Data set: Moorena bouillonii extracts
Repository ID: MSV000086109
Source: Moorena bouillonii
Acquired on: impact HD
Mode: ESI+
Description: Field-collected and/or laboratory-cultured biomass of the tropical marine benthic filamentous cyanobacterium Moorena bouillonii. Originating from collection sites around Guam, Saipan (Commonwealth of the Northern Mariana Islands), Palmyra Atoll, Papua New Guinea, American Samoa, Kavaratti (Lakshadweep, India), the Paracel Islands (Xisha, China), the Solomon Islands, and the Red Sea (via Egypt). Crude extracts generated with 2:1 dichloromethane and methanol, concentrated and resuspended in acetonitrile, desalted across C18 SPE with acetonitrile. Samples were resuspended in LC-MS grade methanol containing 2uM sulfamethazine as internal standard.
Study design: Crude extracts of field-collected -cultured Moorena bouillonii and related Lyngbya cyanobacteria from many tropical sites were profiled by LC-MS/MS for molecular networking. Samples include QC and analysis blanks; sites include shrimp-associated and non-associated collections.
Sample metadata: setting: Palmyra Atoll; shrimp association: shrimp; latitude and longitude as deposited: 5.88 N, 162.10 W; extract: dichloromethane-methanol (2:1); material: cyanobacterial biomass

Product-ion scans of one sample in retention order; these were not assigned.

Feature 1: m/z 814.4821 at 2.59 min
557.2778:100 258.1925:97 444.1903:88 371.2823:71 142.0623:66 199.1256:43 359.1342:41 814.4818:41 104.0421:40 558.2812:38 168.0808:27 456.3381:24 445.1941:24 137.1080:18 372.2863:18 513.2762:16 331.1382:15 114.0640:15 259.1959:15 598.3308:13 711.4170:12 559.2801:12 217.1381:10 495.2654:10 796.4716:10 182.0437:10 360.1377:9 343.2496:8

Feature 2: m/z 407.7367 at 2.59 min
182.0433:100 86.0654:83 331.1369:82 359.1338:52 104.0427:48 137.1074:42 121.0386:42 258.1918:33 371.2826:22 126.9948:21 360.1364:20 332.1406:17 154.0467:15 150.0679:15 168.0810:13 217.1383:13 183.0491:10 276.0931:8 343.2509:8 135.0555:8 318.1791:8 199.1247:7 264.1071:7 179.0505:7 161.0373:7 372.2829:6 333.1357:6 259.1949:6

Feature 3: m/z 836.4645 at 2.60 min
836.4643:100 579.2605:9 484.1846:5 597.2725:4 682.3286:3 580.2640:3 683.3310:2 466.1717:1 598.2737:1 399.1243:1 581.2613:1 485.1856:1 444.1906:1 412.1595:1 523.2361:1 467.1770:1 486.1865:1 557.2776:1

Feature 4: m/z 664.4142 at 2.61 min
664.4153:100 410.2096:19 210.1317:9 260.1126:9 310.1507:8 632.3890:7 378.1836:6 537.3109:6 220.1163:6 395.2429:6 278.1222:5 255.0712:4 487.2787:4 268.1405:3 411.2168:3 633.4005:3 614.3755:3 250.1249:2 505.2814:2 279.1298:2 234.1279:2 211.1340:2 311.1515:2 509.2776:2 490.2938:2 622.0292:2 360.1710:2 363.1833:2

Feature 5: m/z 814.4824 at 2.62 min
557.2774:100 258.1926:93 444.1906:86 371.2827:66 142.0622:64 199.1256:42 104.0421:42 359.1342:42 814.4813:37 558.2802:36 445.1933:25 168.0809:24 456.3382:20 137.1079:17 114.0641:15 372.2860:15 259.1954:15 513.2766:15 598.3305:14 331.1387:13 711.4170:12 495.2652:11 217.1379:10 182.0432:10 796.4716:10 559.2802:10 343.2492:9 360.1373:9

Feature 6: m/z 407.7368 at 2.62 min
182.0436:100 86.0656:96 331.1386:92 104.0422:79 359.1338:73 137.1089:55 121.0387:47 258.1924:40 332.1423:27 168.0811:24 154.0461:23 371.2800:21 126.9967:21 150.0673:20 360.1377:20 183.0463:13 189.1051:12 98.9967:12 259.1933:11 135.0542:11 276.0947:11 155.1210:10 102.0259:9 217.1361:9 95.0560:9 264.1103:9 139.0329:8 161.0381:8

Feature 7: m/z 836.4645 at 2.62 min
836.4642:100 579.2593:10 484.1846:6 597.2710:4 682.3271:3 580.2628:3 683.3263:2 466.1725:1 598.2769:1 412.1600:1 399.1286:1 581.2581:1 485.1877:1 557.2749:1 444.1931:1 684.3256:1 523.2348:1 359.1367:1

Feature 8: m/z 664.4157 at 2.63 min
664.4155:100 410.2078:17 210.1313:13 260.1106:9 310.1510:9 632.3877:9 537.3149:8 378.1840:8 614.3774:6 250.1290:5 268.1388:5 395.2431:5 278.1225:5 234.1294:4 411.2138:4 311.1559:3 220.1167:3 487.2765:3 505.2819:3 363.1768:3 377.2387:3 379.1867:3 360.1726:2 382.1736:2 261.1143:2 488.2780:2 633.3917:2 255.0719:2

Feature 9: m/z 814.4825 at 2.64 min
557.2775:100 258.1924:96 444.1905:95 371.2828:74 142.0623:68 199.1255:44 359.1340:41 104.0421:41 814.4810:39 558.2808:37 168.0809:27 445.1946:23 456.3383:23 137.1080:17 513.2756:15 259.1962:15 372.2859:15 331.1381:14 598.3298:14 114.0638:14 796.4722:12 711.4174:11 559.2814:10 217.1373:10 360.1389:10 343.2510:10 182.0429:9 495.2645:9

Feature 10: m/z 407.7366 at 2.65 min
182.0443:100 331.1375:99 86.0655:82 104.0419:64 137.1076:63 121.0386:45 359.1330:44 258.1913:37 332.1409:24 126.9959:21 154.0461:18 360.1396:17 155.1199:17 168.0811:17 150.0680:16 371.2839:16 217.1372:15 183.0463:12 276.0912:11 179.0505:10 135.0543:7 333.1349:7 242.1022:7 184.0435:7 105.0439:7 361.1313:7 259.1985:6 87.0696:6

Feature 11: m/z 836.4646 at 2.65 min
836.4641:100 579.2592:10 484.1807:7 597.2719:4 580.2633:4 682.3303:3 466.1735:2 683.3259:2 598.2783:2 485.1918:2 581.2595:2 523.2322:1 399.1296:1 412.1647:1 557.2779:1 168.0825:1 444.1875:1

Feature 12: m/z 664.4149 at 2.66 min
664.4150:100 410.2100:17 210.1322:12 537.3137:11 632.3890:10 260.1125:9 378.1840:7 310.1519:7 278.1234:7 395.2432:5 268.1379:5 505.2880:4 220.1176:4 250.1260:4 487.2743:4 234.1312:3 411.2090:3 311.1519:3 255.0714:2 614.3796:2 661.4310:2 360.1637:2 662.3962:2 261.1178:2 379.1912:2 377.2319:2 615.3848:2 506.2906:2

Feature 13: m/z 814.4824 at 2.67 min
557.2776:100 258.1923:92 444.1900:92 142.0624:68 371.2821:68 199.1254:46 104.0421:42 814.4810:39 359.1342:39 558.2802:37 445.1935:27 168.0806:26 456.3382:24 137.1082:17 513.2753:17 372.2853:16 114.0643:15 331.1378:14 598.3294:14 711.4169:13 259.1963:13 796.4724:11 217.1380:11 182.0431:11 360.1367:10 559.2784:10 343.2501:9 495.2628:9

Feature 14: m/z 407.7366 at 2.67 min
182.0430:100 331.1387:70 359.1347:62 86.0656:52 104.0421:52 121.0387:47 137.1078:37 258.1943:25 371.2814:19 332.1397:17 126.9957:17 168.0789:16 135.0549:15 343.2525:15 150.0695:14 360.1357:12 155.1197:12 189.1043:11 276.0936:10 264.1083:10 217.1360:10 102.0259:10 183.0451:8 259.1935:6 138.1130:6 95.0553:6 179.0499:6 98.9969:5

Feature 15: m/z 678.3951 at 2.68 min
678.3949:100 632.3870:47 241.0525:44 368.1595:43 495.2650:24 210.1315:23 633.3903:17 637.3652:16 347.1791:11 100.0831:11 346.1771:9 140.9918:8 638.3704:8 232.1142:7 369.1622:6 211.1331:6 242.0554:5 182.1355:5 496.2695:5 650.3967:5 634.4022:4 355.2488:4 538.3837:4 377.2345:4 250.1292:4 328.1649:4 101.0860:3 184.1134:3

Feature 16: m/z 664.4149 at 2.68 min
664.4141:100 410.2091:19 210.1301:11 260.1129:10 537.3152:9 310.1512:8 378.1841:8 278.1226:7 661.4175:6 632.3866:6 395.2444:5 250.1267:4 538.3173:4 411.2095:4 268.1387:4 505.2820:4 234.1309:4 360.1642:3 379.1825:3 487.2769:3 662.4016:3 407.2191:3 614.3729:3 306.1573:2 406.2181:2 377.2281:2 141.0262:2 232.1132:2

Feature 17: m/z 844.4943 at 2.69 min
211.1264:100 385.2988:66 258.1919:48 442.1743:47 183.1295:43 156.0793:40 569.2761:38 121.0379:23 229.1387:17 386.3020:17 826.4766:16 100.0832:15 104.0420:15 359.1353:15 570.2803:15 844.4941:14 443.1781:13 513.2768:12 495.2598:11 596.3151:11 827.4949:10 557.2766:10 341.2327:10 128.0824:10 259.1938:10 467.2692:9 331.1381:9 187.0886:9

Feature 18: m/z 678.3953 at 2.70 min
678.3945:100 241.0525:55 632.3885:49 368.1598:43 210.1311:27 637.3677:24 633.3932:19 495.2642:17 100.0827:12 346.1770:11 347.1811:11 369.1617:8 140.9914:8 638.3744:7 232.1147:6 211.1349:6 634.3975:5 242.0568:5 496.2662:5 650.3972:4 355.2503:4 182.1346:4 377.2339:4 619.3529:3 250.1244:3 538.3885:3 651.4033:3 328.1664:2

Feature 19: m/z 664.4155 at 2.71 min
664.4144:100 410.2073:22 260.1104:14 537.3155:12 310.1516:11 661.4214:11 632.3895:9 378.1789:9 210.1309:7 662.4017:7 220.1165:5 278.1209:5 614.3828:5 234.1299:5 395.2474:5 411.2162:4 268.1397:4 633.3879:4 505.2824:3 487.2725:3 360.1701:3 236.0736:3 306.1557:3 250.1275:3 261.1131:3 238.1268:2 304.1091:2 232.1171:2

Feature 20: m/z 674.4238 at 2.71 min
346.1771:100 100.0830:49 632.3882:41 241.0533:36 368.1598:35 210.1319:26 637.3647:21 347.1803:18 219.0701:14 495.2663:12 671.3973:9 100.9936:7 140.9916:7 633.3928:7 191.0728:7 184.1140:7 73.0311:6 355.2484:4 232.1165:4 119.0089:4 169.0865:4 650.4026:4 182.1356:3 672.4029:3 185.0619:3 227.1350:3 638.3682:3 211.1351:3

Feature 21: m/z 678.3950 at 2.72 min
678.3943:100 241.0533:57 632.3876:47 368.1601:41 210.1317:29 637.3670:20 495.2632:19 633.3895:15 100.0832:14 140.9920:11 346.1765:11 369.1642:9 638.3732:9 347.1801:8 242.0562:7 232.1149:6 377.2362:5 182.1346:5 328.1657:5 496.2633:4 211.1359:4 619.3535:4 634.3955:4 355.2495:4 650.4008:4 125.0688:3 73.0321:3 532.3690:3

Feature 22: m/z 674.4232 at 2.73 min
346.1765:100 100.0831:53 241.0521:48 632.3859:42 210.1318:37 368.1609:35 495.2680:19 347.1798:18 637.3657:17 219.0703:16 671.3982:11 633.3952:9 191.0716:9 73.0305:8 672.3986:8 169.0879:7 650.4033:7 140.9917:6 119.0071:6 269.1509:6 184.1113:5 355.2495:5 318.1835:5 377.2325:4 125.0695:4 100.9935:4 227.1336:3 369.1598:3

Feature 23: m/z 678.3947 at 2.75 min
678.3936:100 241.0538:61 368.1607:50 632.3892:48 210.1313:37 637.3698:20 495.2663:19 633.3911:18 346.1761:13 347.1800:11 100.0830:11 369.1647:10 496.2654:10 140.9910:9 638.3683:8 232.1143:6 634.3949:6 348.1829:6 211.1340:5 182.1348:5 242.0588:4 650.4023:4 196.1129:4 250.1256:4 377.2367:4 101.0869:3 328.1690:3 651.4046:3

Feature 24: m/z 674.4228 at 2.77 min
346.1767:100 100.0832:49 632.3892:35 368.1595:35 241.0532:34 210.1308:29 637.3668:20 219.0689:20 347.1800:18 495.2645:16 191.0721:10 211.1359:10 140.9937:8 671.3958:8 633.3933:4 100.9928:4 232.1138:4 355.2510:4 672.3972:4 184.1151:4 173.0594:4 496.2635:3 369.1612:3 650.3950:3 182.1348:3 377.2320:3 318.1779:3 101.0864:3

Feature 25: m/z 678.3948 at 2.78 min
678.3956:100 368.1618:52 241.0525:51 632.3872:46 210.1316:40 637.3679:21 633.3909:21 495.2622:15 140.9921:14 100.0833:12 347.1828:8 196.1155:7 369.1656:7 650.4035:7 346.1769:6 355.2488:5 496.2690:5 492.3755:5 211.1347:5 619.3542:4 242.0571:4 98.0304:4 182.1331:4 232.1147:4 638.3704:4 634.3947:4 538.3802:4 168.0816:3

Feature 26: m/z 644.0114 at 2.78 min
210.1311:100 198.0401:18 439.1413:15 197.0561:14 401.1613:14 457.1514:13 215.0671:13 225.0546:11 159.0721:10 211.1337:10 123.0901:9 429.1531:7 156.1156:6 403.1593:5 458.1556:5 243.0642:4 644.0111:4 115.9897:4 440.1446:3 402.1608:3 431.1524:3 641.3716:3 100.0826:3 216.0677:3 430.1575:3 185.0564:3 199.0483:3 161.0680:2

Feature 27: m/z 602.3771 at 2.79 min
602.3775:100 262.1271:25 362.1856:10 210.1310:6 263.1318:5 478.2825:3 363.1888:2 489.2918:2 232.1160:2 120.0150:2 546.3107:1 138.0251:1 211.1341:1 558.0148:1 364.1909:1 194.1383:1 490.3020:1 244.1167:1 264.1352:1 350.1844:1 432.2851:1 335.2155:1 460.2784:1 488.3022:1 100.0840:1 182.0960:1 182.1368:1 381.2292:1

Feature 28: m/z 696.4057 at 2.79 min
560.3646:100 696.4074:86 572.3268:54 561.3705:37 447.2802:35 220.1504:34 232.1156:31 210.1307:28 514.3630:27 333.2437:26 377.2347:21 445.2246:20 576.3552:18 401.2710:18 359.1851:17 459.2461:17 345.1689:16 211.1304:15 573.3322:15 264.1437:14 346.1826:13 278.1243:13 678.3956:13 533.3635:12 519.3372:11 334.2398:11 504.3076:11 391.2114:11

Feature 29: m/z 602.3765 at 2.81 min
602.3773:100 262.1280:28 362.1861:10 210.1306:8 263.1314:5 478.2852:3 232.1156:2 489.2878:2 363.1890:2 211.1340:1 194.1335:1 120.0163:1 364.2003:1 264.1347:1 546.3120:1 100.0819:1 165.0691:1 182.1330:1 250.1276:1 432.2780:1 490.2929:1 335.2150:1

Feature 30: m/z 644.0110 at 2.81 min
210.1310:100 198.0402:28 197.0554:26 401.1619:26 457.1540:25 123.0906:23 215.0672:20 439.1430:19 159.0714:18 429.1562:17 225.0536:17 243.0637:11 403.1562:10 211.1356:8 458.1544:7 115.9900:6 161.0694:6 402.1582:5 100.0850:5 440.1458:4 310.1485:4 154.0441:4 216.0696:4 421.1290:4 199.0442:4 140.0288:3 431.1566:3 212.1351:3

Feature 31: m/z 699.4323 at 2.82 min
699.4344:100 572.3309:36 459.2441:16 359.1874:9 696.4071:9 573.3297:8 560.3699:7 561.3699:7 345.1701:7 697.4093:6 445.2278:5 360.1949:4 460.2448:4 210.1296:3 368.1661:3 447.2828:3 519.3361:3 446.2244:3 262.1263:2 574.3363:2 448.2356:2 644.0142:2 100.0850:2 515.3598:2 244.1172:2 401.2731:2

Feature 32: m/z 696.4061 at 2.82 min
572.3311:100 459.2426:42 359.1856:38 210.1323:35 447.2730:22 560.3654:19 573.3348:16 333.2388:15 445.2271:14 696.4057:14 363.2166:13 220.1497:11 561.3688:11 280.1041:11 694.4433:10 345.1728:10 460.2462:10 360.1878:10 323.2255:9 448.2428:9 449.2340:8 264.1446:8 677.4554:7

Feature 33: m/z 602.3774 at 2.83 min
602.3771:100 262.1273:29 362.1865:9 210.1314:7 263.1306:4 348.1680:4 478.2838:3 232.1168:2 182.0969:2 363.1883:2 363.2190:2 194.1348:2 211.1353:1 120.0131:1 489.2849:1 248.1125:1 182.1360:1 349.1665:1 138.0269:1 546.3166:1 432.2781:1 233.1154:1 350.1789:1 381.2190:1 423.2402:1 100.0831:1 490.2976:1 222.1336:1

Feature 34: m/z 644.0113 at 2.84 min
210.1306:100 197.0564:26 457.1538:24 198.0395:21 439.1401:20 401.1587:16 215.0676:16 159.0707:14 211.1356:13 225.0524:13 123.0904:13 644.0077:9 429.1537:8 440.1435:8 243.0636:7 115.9895:7 403.1589:6 180.0283:5 100.0826:5 459.1519:4 161.0677:4 81.0375:4 458.1542:4 402.1585:4 185.0558:3 140.0286:3 431.1465:3 117.0194:3

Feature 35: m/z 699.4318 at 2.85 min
699.4297:100 572.3329:29 359.1825:22 459.2378:17 573.3326:14 360.1853:8 644.0080:7 345.1706:5 445.2257:5 262.1309:4 574.3369:4 301.1629:4 220.1550:3 363.2130:3 460.2355:3 446.2308:3 622.0206:3

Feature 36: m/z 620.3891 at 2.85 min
540.0043:100 477.9858:39 558.0152:32 475.9894:23 393.9637:21 455.9831:20 415.9665:15 413.9714:14 541.0069:12 331.9445:11 351.9513:8 289.9310:6 457.9799:5 353.9475:5 620.3864:4 269.9228:4 290.9141:4 395.9599:4 478.9822:4 559.0186:4 333.9394:4 125.9656:4 349.9561:4 287.9354:4 373.9569:3 391.9667:3 291.9261:3 309.9408:3

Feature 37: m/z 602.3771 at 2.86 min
602.3775:100 262.1273:24 348.1684:19 210.1304:9 248.1114:8 362.1852:7 475.2746:6 349.1738:5 232.1159:3 263.1313:3 476.2744:2 478.2862:2 211.1361:2 363.1951:2 182.1348:2 182.0991:1 249.1132:1 350.1789:1 489.2950:1 183.1027:1 250.1250:1 233.1170:1 100.0824:1 381.2279:1 556.3742:1 249.1392:1 479.2871:1 546.3091:1

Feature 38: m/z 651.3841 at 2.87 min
651.3839:100 397.1765:35 210.1309:25 365.1497:12 524.2817:12 648.3856:12 297.1196:11 398.1803:11 265.0910:7 619.3543:5 279.1051:4 338.1485:4 298.1219:4 649.3871:4 620.3582:4 525.2815:3 366.1592:3 492.2512:3 255.0674:3 351.1598:3 211.1325:3 399.1780:3 211.0419:3 367.1867:2 493.2619:2

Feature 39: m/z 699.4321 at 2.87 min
699.4308:100 572.3288:28 359.1841:15 573.3373:15 459.2419:10 460.2439:6 574.3408:5 210.1312:3 360.1866:3 622.0305:3 516.2475:2

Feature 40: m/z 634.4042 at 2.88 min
634.4059:100 225.0568:62 210.1308:48 352.1633:37 632.3895:27 479.2680:26 211.1357:17 353.1685:17 480.2716:12 232.1125:9 156.1176:7 250.1300:6 602.3766:5 260.1160:5 268.1420:4 185.0604:4 226.0631:4 262.1305:4 354.1671:3 196.0783:3

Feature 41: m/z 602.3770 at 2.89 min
602.3770:100 348.1688:43 248.1110:18 262.1278:14 475.2759:13 210.1310:12 349.1729:7 362.1858:5 476.2767:4 232.1135:3 249.1155:3 263.1327:2 488.3063:2 350.1727:1 211.1372:1 250.1263:1 478.2836:1 184.0769:1 363.1956:1 489.2962:1 182.1325:1 100.0834:1 477.2754:1 377.2358:1 600.3678:1 180.1160:1 381.2298:1 361.2034:1

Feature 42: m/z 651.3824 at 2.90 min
651.3828:100 397.1768:48 365.1476:14 210.1310:13 619.3574:10 492.2524:8 398.1818:7 524.2812:7 648.3897:6 297.1152:5 366.1543:4 649.3843:4 232.1147:3 377.2346:3 239.0360:3 265.0895:3 243.0706:2 298.1230:2 233.1196:2 382.1786:2 537.3054:2 225.0956:2 301.1573:2 620.3546:2 338.1521:2 211.1387:2 493.2518:2

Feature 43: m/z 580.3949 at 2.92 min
210.1311:100 211.1352:14 196.1145:14 100.0830:3 197.1188:2 166.0651:1 226.1287:1 308.1751:1 212.1374:1

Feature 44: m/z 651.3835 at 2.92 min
651.3835:100 397.1757:39 210.1319:31 297.1199:14 365.1479:12 648.3828:11 524.2782:11 649.3857:10 619.3578:9 620.3627:7 232.1125:7 649.4259:7 366.1499:7 492.2549:6 398.1809:6 239.0377:6 250.1297:5 255.0684:5 220.1526:5 493.2565:5 298.1267:4 525.2871:4 479.2740:4 266.0941:4 265.0901:4 526.2876:4 252.0686:3 607.3567:3

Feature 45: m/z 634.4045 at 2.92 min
634.4026:100 225.0568:38 352.1648:33 210.1324:19 479.2704:19 632.3838:19 631.3745:16 211.1336:15 232.1184:8 156.1162:7 480.2730:7 602.3855:7 100.0823:6 226.0638:5 395.2557:5 353.1677:5 366.1522:3 494.2587:3

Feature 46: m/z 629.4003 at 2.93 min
210.1312:100 211.1342:15 323.1877:4 196.0802:4 182.1346:3 493.2447:3 225.0599:3 479.2718:3 239.0359:3 366.1429:3 352.1627:2 376.1693:2 100.0819:2 268.1735:2 270.1578:2 626.3009:2 212.1368:2 298.1545:2 196.1153:2 406.2532:1 240.0376:1 548.2341:1 211.0032:1 395.2432:1 407.1581:1 195.1069:1 477.2932:1 143.0435:1

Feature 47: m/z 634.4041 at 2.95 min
634.4048:100 210.1312:59 352.1640:59 225.0577:55 631.3788:52 632.3841:27 479.2639:22 494.2484:12 100.0819:11 480.2701:10 211.1351:9 353.1632:9 232.1129:6 366.1418:5 166.0672:4 239.0460:4 378.1806:4 262.1255:4

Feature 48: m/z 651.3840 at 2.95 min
651.3832:100 397.1763:55 210.1317:52 239.0372:24 376.1642:20 366.1481:19 648.3815:18 524.2790:17 630.3735:15 649.3798:15 619.3518:14 250.1275:14 365.1508:13 297.1164:13 492.2561:10 220.1506:9 398.1781:9 419.2820:8 493.2507:8 232.1156:8 252.0705:8 100.0826:8 420.2873:7 395.2389:7 338.1473:7 268.1385:7 265.0994:6 182.1317:6

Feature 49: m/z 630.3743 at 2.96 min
210.1314:100 630.3731:56 211.1347:25 493.2489:11 239.0369:9 376.1650:8 366.1460:8 100.0835:7 352.1641:6 182.1341:6 225.0581:5 232.1181:5 494.2482:4 212.1367:3 156.1162:3 250.1304:3 406.2555:3 196.0769:3 377.2304:3 479.2632:3 276.1096:2 138.1050:2 324.1848:2 183.1387:2 407.2530:2 96.0137:2 323.1890:2 112.0089:2

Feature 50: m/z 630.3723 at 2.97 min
210.1316:100 630.3729:85 211.1346:30 366.1435:16 493.2473:13 239.0391:13 376.1653:10 232.1135:6 182.1333:6 494.2542:5 352.1652:5 196.0764:5 183.1382:5 324.1872:5 100.0831:5 138.1003:5 225.0558:4 323.1886:4 212.1367:3 406.2468:3 377.2348:3 477.2515:3 367.1526:3 156.1158:3 479.2692:3 237.0940:3 276.1039:3 503.2725:3

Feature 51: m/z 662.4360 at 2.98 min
662.4353:100 210.1326:22 182.1328:15 660.4184:13 602.3708:12 383.2852:11 280.1368:4 603.3819:4 410.2119:4 384.2891:4 100.0831:3 348.1669:3 618.3390:3 310.1602:3 211.0401:3 211.1348:3 260.1061:3 405.2610:3 537.3072:2 621.4054:2 406.2137:2 406.2753:2 227.0323:2
